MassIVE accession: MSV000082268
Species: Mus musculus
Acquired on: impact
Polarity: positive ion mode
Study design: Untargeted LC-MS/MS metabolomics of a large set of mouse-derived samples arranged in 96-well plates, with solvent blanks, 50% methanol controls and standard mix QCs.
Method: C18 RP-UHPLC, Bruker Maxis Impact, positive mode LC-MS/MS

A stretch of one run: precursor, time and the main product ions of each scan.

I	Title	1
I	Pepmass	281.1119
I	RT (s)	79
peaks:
84.082   4.09
88.040   4.60
91.055   12.65
103.055   6.77
109.063   5.15
120.081   100.00
121.082   7.20
129.068   3.96
130.068   8.44
131.058   3.24
144.050   4.77
158.090   3.28
166.086   19.25
172.073   3.83
175.088   10.27
175.113   3.79
182.059   7.79
200.071   9.97
201.045   3.32
219.060   3.28
END

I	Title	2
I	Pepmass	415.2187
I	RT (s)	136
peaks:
70.066   4.23
72.080   1.93
86.096   2.53
116.070   1.98
120.063   2.37
129.100   2.96
136.061   100.00
137.061   4.87
141.067   2.91
143.118   3.80
147.114   4.55
155.078   2.78
156.104   2.02
159.075   2.07
162.040   59.67
163.041   3.92
173.128   2.37
183.147   1.77
187.107   22.40
201.123   12.54
203.105   2.44
203.127   1.87
215.137   6.15
229.153   9.63
248.173   2.30
281.099   21.72
END

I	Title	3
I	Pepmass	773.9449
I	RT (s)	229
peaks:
126.021   21.51
128.018   1.16
159.117   1.91
161.132   2.45
173.131   1.03
208.063   2.84
213.163   1.16
288.126   1.01
300.125   1.43
314.141   1.38
319.242   4.06
320.245   1.09
337.252   19.37
338.255   5.13
355.263   13.28
356.266   3.80
450.267   2.64
462.267   47.27
463.270   14.99
464.268   4.60
480.278   100.00
481.281   30.93
482.279   9.05
483.280   1.76
498.287   7.72
499.292   2.90
516.299   1.65
END

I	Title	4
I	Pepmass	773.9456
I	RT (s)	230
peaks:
126.021   25.39
128.017   1.11
147.116   1.12
159.116   2.67
161.132   2.55
175.148   1.12
199.147   1.26
208.063   2.84
213.163   1.10
288.126   1.27
300.126   1.52
309.256   1.13
314.141   1.66
319.241   4.52
337.252   19.86
338.256   5.39
355.263   14.00
356.266   3.49
373.271   1.35
450.267   2.82
462.267   48.88
463.270   15.14
464.269   4.47
480.278   100.00
481.281   30.98
482.279   9.46
483.279   1.96
498.288   8.94
499.290   2.74
500.287   1.00
516.299   1.32
END

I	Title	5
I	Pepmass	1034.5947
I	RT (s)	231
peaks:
126.021   6.90
337.252   6.01
338.256   1.48
355.262   5.80
356.267   1.46
450.267   1.34
462.267   29.05
463.270   8.59
464.269   2.34
480.278   100.00
481.281   30.59
482.279   8.79
483.280   1.70
498.288   11.40
499.292   3.74
500.289   1.07
516.298   3.14
517.302   1.20
1031.591   3.18
1032.594   2.15
END

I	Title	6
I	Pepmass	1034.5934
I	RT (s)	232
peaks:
126.022   7.15
337.253   6.03
338.256   1.58
355.263   5.65
356.267   1.43
450.266   1.17
462.267   29.22
463.271   8.80
464.269   2.52
480.278   100.00
481.281   30.79
482.279   9.00
483.280   1.79
498.289   11.35
499.292   3.63
500.290   1.13
516.299   3.16
517.302   1.16
1031.592   3.11
1032.596   2.22
END

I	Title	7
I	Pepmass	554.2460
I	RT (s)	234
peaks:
126.021   7.35
127.085   1.44
129.103   2.54
136.074   2.49
141.103   1.66
183.149   3.50
186.128   1.57
200.138   1.55
201.121   2.50
205.095   1.42
211.143   1.42
215.141   3.68
228.131   1.86
229.125   1.60
229.156   2.63
299.139   1.86
326.184   1.55
337.252   4.11
355.270   3.46
462.269   2.73
480.280   2.50
500.216   1.97
518.222   8.07
519.228   3.17
536.235   34.67
537.238   10.39
538.238   2.54
554.245   100.00
END

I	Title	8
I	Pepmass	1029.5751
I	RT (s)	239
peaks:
126.022   6.14
317.226   1.02
335.237   8.42
336.240   1.94
353.247   8.50
354.250   1.92
371.258   3.62
372.261   1.25
460.251   18.13
461.255   5.22
462.266   7.20
463.271   1.93
478.262   51.27
479.264   13.89
480.274   12.06
481.277   2.91
496.273   100.00
497.276   29.37
498.276   9.00
499.276   2.16
514.283   29.98
515.286   8.05
516.284   2.49
532.295   1.51
628.331   1.53
1027.562   1.66
END

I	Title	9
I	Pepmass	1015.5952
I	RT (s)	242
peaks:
126.021   1.26
319.242   2.06
337.252   13.07
338.256   3.10
460.252   1.05
462.267   100.00
463.271   29.00
464.274   12.19
465.277   2.62
478.263   1.59
480.278   41.82
481.281   12.02
482.282   4.23
498.288   23.51
499.291   7.57
500.289   2.01
516.299   8.69
517.302   2.78
END

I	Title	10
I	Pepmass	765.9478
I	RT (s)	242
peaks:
126.021   3.90
208.064   2.76
209.132   1.36
213.164   1.42
227.143   2.92
227.179   1.57
319.241   5.49
320.245   1.49
337.253   23.51
338.255   6.63
339.260   1.57
352.156   1.62
462.267   100.00
463.270   31.62
464.275   13.04
465.277   2.76
480.278   22.66
481.282   8.02
482.281   2.41
498.290   10.19
499.293   3.26
500.292   1.09
516.297   2.84
END

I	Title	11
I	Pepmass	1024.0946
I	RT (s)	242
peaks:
319.241   1.77
337.252   12.52
338.255   1.99
462.267   100.00
463.270   23.84
464.270   6.64
465.268   1.48
478.261   1.79
480.278   45.65
481.281   10.50
482.281   3.40
498.288   30.96
499.291   8.13
500.290   2.55
516.299   12.94
517.301   3.65
1015.594   1.68
1016.600   1.13
END

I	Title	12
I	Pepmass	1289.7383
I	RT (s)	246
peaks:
337.252   7.32
338.256   1.81
462.267   100.00
463.270   29.64
464.269   7.61
465.269   1.54
480.277   76.56
481.281   21.24
482.279   6.26
483.279   1.54
498.288   75.68
499.292   20.80
500.290   6.81
501.292   1.64
516.299   37.60
517.302   10.36
518.302   3.83
1013.581   4.48
1014.582   2.47
1015.587   1.12
1031.591   59.57
1032.594   32.74
1033.593   16.42
1034.595   5.45
1035.598   1.69
END

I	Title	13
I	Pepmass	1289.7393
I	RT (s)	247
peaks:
337.252   6.62
338.254   1.59
462.267   100.00
463.270   28.64
464.269   7.20
465.269   1.46
480.277   77.73
481.281   21.48
482.279   5.94
483.280   1.60
498.288   76.42
499.291   21.31
500.290   7.06
501.291   1.33
516.298   39.53
517.302   10.33
518.299   3.41
1013.578   4.59
1014.584   2.48
1015.581   1.20
1031.590   61.57
1032.594   33.81
1033.594   17.64
1034.593   5.59
1035.594   1.78
END

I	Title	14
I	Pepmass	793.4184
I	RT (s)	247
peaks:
126.021   3.74
199.145   2.01
208.060   3.99
227.143   3.47
227.175   1.28
229.153   3.33
241.195   1.58
319.241   8.76
337.253   29.35
338.254   8.74
343.163   1.32
352.154   1.63
354.168   1.92
462.195   1.28
462.267   100.00
463.270   26.17
464.269   6.71
465.269   1.73
480.278   19.90
481.278   5.28
482.280   2.71
483.277   1.40
498.287   6.10
499.287   2.35
500.215   28.91
501.217   8.87
502.216   3.13
516.303   1.44
518.224   15.31
519.229   2.73
520.223   1.27
536.236   6.07
537.242   2.86
554.249   12.81
555.251   4.55
556.252   2.82
END

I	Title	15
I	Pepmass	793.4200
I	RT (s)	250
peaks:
126.021   2.46
159.118   1.62
208.065   3.63
209.136   1.60
213.163   1.85
215.138   1.43
227.142   4.60
227.179   1.89
319.242   4.68
320.243   1.71
337.253   31.47
338.256   4.76
352.151   1.25
462.267   100.00
463.268   25.66
464.265   6.87
465.274   1.45
480.277   18.41
481.280   5.38
482.279   1.23
498.287   5.27
499.287   1.49
500.214   30.64
501.218   7.06
502.216   3.45
518.222   9.77
519.234   4.21
520.231   1.32
536.234   4.13
537.241   1.69
538.276   1.27
554.245   14.27
555.249   5.88
556.242   1.35
572.261   1.87
593.337   1.87
END

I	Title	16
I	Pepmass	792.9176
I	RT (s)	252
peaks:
126.022   3.20
159.093   1.51
208.066   2.34
213.162   2.39
227.142   2.41
227.180   1.87
274.113   1.31
319.242   6.68
320.247   1.35
337.254   26.37
338.256   7.17
339.260   2.34
352.159   1.90
354.174   1.42
462.267   100.00
463.271   32.98
464.270   8.29
465.267   2.61
480.278   20.43
481.282   7.46
482.275   1.81
498.290   4.72
499.295   2.30
500.214   32.20
501.217   9.58
502.214   3.56
517.303   1.55
518.225   10.58
519.228   3.81
536.237   5.60
538.278   2.42
554.245   14.31
555.248   3.53
556.251   2.89
557.245   1.52
572.259   1.71
END

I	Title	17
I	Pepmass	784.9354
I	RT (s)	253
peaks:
126.021   4.69
148.004   5.54
208.062   3.66
209.133   1.64
213.163   1.90
227.144   2.94
229.156   1.80
319.240   3.52
337.252   24.49
338.255   6.48
352.152   2.42
395.256   6.97
396.263   1.78
413.269   9.93
414.272   3.93
462.267   100.00
463.270   30.96
464.268   10.95
465.271   3.18
480.278   22.41
481.281   8.21
482.281   2.84
484.248   9.18
485.249   2.81
498.288   9.72
502.260   15.12
503.263   5.61
516.295   3.81
517.303   1.67
520.270   23.35
521.275   6.99
522.271   2.95
538.281   70.21
539.285   22.69
540.282   6.71
541.290   1.84
END

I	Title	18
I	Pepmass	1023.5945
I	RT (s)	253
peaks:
126.023   1.18
208.063   1.11
319.244   1.65
337.252   13.00
338.256   2.28
462.267   100.00
463.270   21.58
464.268   6.06
465.271   1.58
480.277   44.65
481.279   11.56
482.278   3.66
483.278   1.13
498.289   31.57
499.290   7.47
500.291   2.85
516.298   13.35
517.304   4.37
518.302   1.32
1013.578   1.69
1015.592   1.83
END

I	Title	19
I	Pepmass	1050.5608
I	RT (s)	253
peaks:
337.251   13.60
338.255   3.57
462.267   100.00
463.269   28.15
464.268   10.11
465.269   3.09
480.277   43.73
481.282   13.13
482.277   3.91
498.288   29.42
499.292   8.78
500.214   5.95
500.290   3.34
501.210   2.09
516.298   12.34
517.301   3.29
518.226   3.34
520.272   2.56
536.234   1.91
538.281   17.60
539.291   3.81
554.248   5.57
555.250   2.29
961.471   5.11
962.467   2.13
979.502   2.35
997.501   2.84
1013.576   2.06
1015.512   3.38
1016.509   3.00
1031.593   8.04
1032.588   3.49
1033.516   7.99
1033.588   3.19
1034.512   4.24
1035.527   2.72
END

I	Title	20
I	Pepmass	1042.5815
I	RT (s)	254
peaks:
227.145   1.37
229.155   1.35
263.138   3.65
264.142   1.30
319.243   1.91
337.252   13.38
338.256   3.30
395.251   1.34
413.262   1.99
462.267   100.00
463.270   29.17
464.269   9.14
465.269   2.11
480.278   53.56
481.281   14.81
482.278   3.76
498.288   39.26
499.293   8.39
500.218   1.57
500.288   4.03
502.261   3.47
516.299   18.59
517.303   6.26
518.299   1.35
520.269   9.87
521.277   2.72
523.294   1.55
538.280   58.06
539.284   17.80
540.284   5.41
1013.580   1.52
1031.593   12.71
1032.589   7.31
1033.524   3.40
1033.590   4.65
1034.599   1.39
END

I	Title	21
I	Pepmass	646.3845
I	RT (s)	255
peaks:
86.098   15.08
141.101   5.29
155.080   9.44
199.180   17.52
215.104   6.65
215.138   100.00
216.141   16.43
227.174   29.39
228.178   9.64
229.113   6.65
243.166   5.50
268.165   10.18
286.170   8.69
301.116   8.08
337.251   15.08
382.210   10.25
451.231   5.16
462.266   37.55
463.268   10.25
464.266   5.16
480.222   5.70
480.282   5.29
497.236   16.49
551.243   7.40
568.283   6.93
END

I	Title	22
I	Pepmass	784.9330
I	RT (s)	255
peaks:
126.021   4.43
148.002   6.40
208.062   2.98
214.119   2.08
215.141   2.15
227.146   3.18
319.242   5.95
337.251   20.32
338.254   7.53
345.156   3.01
352.158   2.14
395.253   7.08
413.268   6.19
414.269   2.02
458.243   4.62
462.267   100.00
463.270   30.27
464.268   8.44
480.278   23.85
481.281   8.14
482.278   2.90
484.248   10.28
485.249   1.92
498.287   8.08
499.293   2.26
500.208   2.63
502.261   15.23
503.264   7.24
516.305   2.17
520.269   23.55
521.274   6.99
522.265   2.32
538.280   62.21
539.283   19.34
540.282   7.51
571.327   2.67
END

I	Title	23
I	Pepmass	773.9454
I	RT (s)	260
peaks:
126.022   2.86
199.147   1.00
208.063   2.06
209.132   1.08
227.143   2.83
227.178   1.06
319.242   4.57
320.246   1.28
337.252   22.61
338.256   5.80
352.158   1.43
462.267   100.00
463.270   32.52
464.269   9.42
465.269   1.94
480.278   25.42
481.281   8.54
482.279   2.30
498.288   12.02
499.292   3.82
500.289   1.25
516.299   3.50
END

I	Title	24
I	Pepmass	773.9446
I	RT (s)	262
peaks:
126.021   3.00
208.064   2.01
209.131   1.05
213.163   1.11
227.142   2.99
227.177   1.21
319.243   4.70
320.246   1.31
337.253   21.80
338.256   6.44
352.157   1.57
462.267   100.00
463.270   31.37
464.269   9.12
465.269   1.57
480.278   26.64
481.281   8.42
482.280   2.68
498.288   12.40
499.291   4.17
500.289   1.06
516.299   3.54
517.299   1.01
END

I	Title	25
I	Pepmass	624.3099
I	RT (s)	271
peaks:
185.164   1.14
247.110   2.63
331.953   1.17
393.971   2.35
413.976   1.55
415.972   1.67
455.987   2.04
475.994   2.53
477.989   4.49
540.006   11.55
541.009   1.30
558.017   3.95
622.029   100.00
END

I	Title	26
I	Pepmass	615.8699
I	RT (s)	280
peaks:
86.097   55.08
120.080   36.84
123.056   24.62
132.098   39.84
136.074   42.68
141.101   22.18
159.092   24.82
165.094   27.08
169.096   34.59
173.128   47.75
180.102   25.20
199.179   56.20
201.122   18.80
219.136   61.08
227.175   100.00
233.166   31.76
249.158   60.16
250.164   21.42
261.158   40.04
272.174   31.20
277.154   95.31
299.139   18.42
301.156   37.04
374.246   41.16
380.220   31.01
390.237   59.38
391.242   28.00
392.260   19.18
455.290   18.04
477.994   38.16
503.327   26.12
540.010   48.49
558.014   27.81
571.259   35.33
572.262   35.33
614.253   20.30
END

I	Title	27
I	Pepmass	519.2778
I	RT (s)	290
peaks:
121.102   4.52
126.020   14.69
135.117   5.96
145.099   3.56
147.115   6.07
148.003   79.44
149.133   4.35
161.133   8.89
175.149   3.95
201.163   6.29
208.063   9.39
211.144   3.73
213.163   4.18
215.178   7.92
229.160   6.12
243.207   3.81
321.258   10.38
337.251   4.55
339.268   23.39
340.273   4.27
354.173   4.17
356.184   3.67
361.248   9.80
379.260   3.65
397.272   26.49
398.271   4.80
462.265   5.57
464.283   100.00
465.287   34.84
466.284   7.06
486.265   69.73
487.267   11.43
502.231   41.02
503.231   11.88
504.276   29.54
505.281   4.67
END

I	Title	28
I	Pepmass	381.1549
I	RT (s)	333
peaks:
97.032   6.49
113.023   4.04
136.068   3.88
141.016   4.04
211.088   7.42
212.087   7.77
213.100   4.70
219.122   4.45
225.103   12.17
226.106   9.25
227.117   23.06
233.118   3.99
239.113   8.07
240.125   7.26
241.134   5.27
253.129   6.13
255.152   4.70
257.126   7.72
263.124   5.01
267.111   4.14
269.123   6.49
270.133   3.99
271.102   6.49
271.144   12.88
284.117   4.60
285.122   23.06
286.129   18.71
287.138   13.20
293.137   5.11
299.139   100.00
300.145   40.89
301.151   6.03
END

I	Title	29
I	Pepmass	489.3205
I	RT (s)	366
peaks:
135.116   5.42
154.061   6.42
161.135   5.24
184.073   24.56
197.080   100.00
198.084   12.96
331.181   5.11
345.217   4.99
419.181   7.86
END

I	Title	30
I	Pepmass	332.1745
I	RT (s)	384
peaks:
93.070   5.78
123.081   17.13
128.986   6.58
131.000   5.44
144.981   5.17
151.075   100.00
152.078   24.45
158.998   5.17
165.089   5.78
184.128   5.58
187.135   16.92
193.135   7.86
225.041   5.78
235.152   8.86
241.039   5.64
243.147   9.13
244.157   24.51
252.155   5.31
253.162   12.83
255.163   6.11
259.048   6.38
299.189   8.12
END

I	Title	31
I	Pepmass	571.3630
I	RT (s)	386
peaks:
175.076   8.25
176.072   1.45
189.085   1.51
201.087   2.11
204.076   1.54
215.077   1.74
216.077   19.53
217.085   100.00
218.088   14.60
219.092   2.19
229.086   2.08
230.082   1.79
245.082   1.98
247.097   42.55
248.100   5.88
257.080   2.18
260.098   1.25
273.075   4.60
275.093   1.41
291.086   32.28
292.088   4.95
293.106   1.27
467.210   1.27
468.357   1.27
496.354   41.28
497.359   16.33
498.361   3.43
569.313   1.36
571.365   1.32
END

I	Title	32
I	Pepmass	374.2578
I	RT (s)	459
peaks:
81.071   5.38
91.054   2.61
93.069   2.77
95.085   8.30
105.073   2.98
109.099   4.10
112.029   3.48
131.001   18.71
133.099   2.74
135.116   3.95
149.010   22.08
149.129   3.76
167.022   6.06
197.119   5.41
206.127   6.99
263.235   7.84
319.193   19.68
320.194   4.66
337.206   100.00
337.274   5.22
338.209   21.12
341.196   2.49
355.214   10.76
356.220   2.71
374.253   2.49
END

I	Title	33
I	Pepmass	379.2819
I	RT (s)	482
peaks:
379.280   100.00
END

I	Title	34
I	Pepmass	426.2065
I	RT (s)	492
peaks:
175.109   3.79
322.261   13.93
325.215   100.00
326.219   28.66
338.094   17.04
339.097   4.99
340.099   5.86
341.082   4.94
397.158   3.70
END

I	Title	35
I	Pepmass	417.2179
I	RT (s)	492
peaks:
104.054   10.80
325.216   100.00
326.219   21.24
327.219   7.29
END

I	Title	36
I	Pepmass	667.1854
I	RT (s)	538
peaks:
331.104   2.51
355.105   2.76
381.047   4.79
572.153   3.11
573.156   4.00
585.166   3.49
588.148   3.73
589.138   3.19
590.170   8.38
591.168   5.54
602.161   6.35
603.172   3.81
604.169   4.51
621.161   2.35
622.189   3.30
624.168   9.63
625.168   6.76
629.166   4.95
630.180   2.68
631.165   100.00
632.168   51.61
633.166   19.03
634.195   3.49
635.156   3.89
636.161   2.76
639.190   8.70
640.195   8.60
641.231   2.95
649.179   15.76
650.179   9.89
651.178   3.38
653.146   2.33
663.154   32.40
664.156   17.81
665.153   3.05
667.184   4.73
END

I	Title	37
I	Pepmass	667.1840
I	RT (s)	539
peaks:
331.100   4.65
381.057   4.87
572.146   2.83
585.153   3.12
586.155   3.75
588.140   2.83
590.158   10.33
591.164   3.72
602.196   3.46
603.159   5.73
604.175   3.90
621.180   5.32
624.164   8.55
625.173   3.79
629.169   7.73
631.164   100.00
632.168   50.54
633.170   22.19
634.166   5.02
635.176   2.90
639.191   11.26
640.188   3.90
649.163   7.32
650.177   5.65
663.158   31.27
664.156   20.23
664.441   6.69
664.938   2.86
665.156   3.72
665.435   3.79
667.188   5.91
END

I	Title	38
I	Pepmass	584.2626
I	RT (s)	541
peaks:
211.085   1.03
213.102   1.04
227.117   3.78
269.105   2.64
271.107   2.68
271.143   1.79
285.122   1.30
286.131   21.83
287.134   4.30
297.123   8.73
298.126   1.94
299.139   100.00
300.142   18.35
301.147   2.67
511.235   1.17
523.236   1.38
569.238   1.18
582.247   1.30
584.261   7.24
END

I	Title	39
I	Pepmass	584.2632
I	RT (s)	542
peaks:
211.086   1.21
213.101   1.08
227.117   3.90
269.104   2.55
271.107   2.39
271.143   1.91
285.123   1.28
286.131   19.69
287.134   3.87
297.123   4.41
299.138   100.00
300.142   18.30
301.148   3.02
511.233   1.22
584.261   4.39
END

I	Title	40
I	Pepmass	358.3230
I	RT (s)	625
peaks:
115.964   2.86
161.096   5.31
203.143   21.30
205.159   7.94
217.160   4.97
219.174   100.00
220.175   18.74
231.173   2.86
273.223   16.06
274.225   4.82
343.299   12.61
344.301   5.42
END
